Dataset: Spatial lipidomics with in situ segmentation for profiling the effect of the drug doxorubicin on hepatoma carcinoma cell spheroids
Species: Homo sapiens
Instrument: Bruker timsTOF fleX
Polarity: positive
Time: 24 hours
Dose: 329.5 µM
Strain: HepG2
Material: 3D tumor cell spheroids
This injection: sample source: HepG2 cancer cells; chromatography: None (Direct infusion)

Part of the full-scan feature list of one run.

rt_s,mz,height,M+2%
944,273.036,6.8e3,-
944,782.557,5.8e3,-
944,808.573,4.8e3,29
945,184.070,1.6e4,-
945,760.575,1.2e4,12
945,786.591,9.0e3,20
945,732.544,8.9e3,-
945,395.111,4.7e3,-
945,732.545,9.1e3,27
945,786.591,8.6e3,-
945,758.560,7.1e3,-
945,761.579,5.5e3,-
946,361.967,4.3e3,-
947,527.151,5.8e3,5
947,239.103,4.5e3,-
947,367.106,5.7e3,-
947,261.084,4.1e3,-
947,184.070,1.3e4,-
947,395.111,7.2e3,-
948,273.036,1.9e4,-
949,273.036,7.7e3,-
950,273.035,5.9e3,-
950,758.559,5.2e3,-
950,395.111,4.3e3,-
950,758.559,4.3e3,-
953,527.152,6.0e3,-
953,239.103,3.8e3,-
953,273.035,1.8e4,3
953,361.967,4.0e3,-
954,760.575,1.4e4,-
954,782.557,7.0e3,-
955,184.070,1.7e4,-
955,786.590,1.0e4,24
955,732.544,9.4e3,-
955,758.560,6.7e3,-
955,808.573,5.3e3,-
955,754.526,3.9e3,-
956,395.111,7.8e3,-
956,367.105,6.8e3,-
956,365.125,5.6e3,-
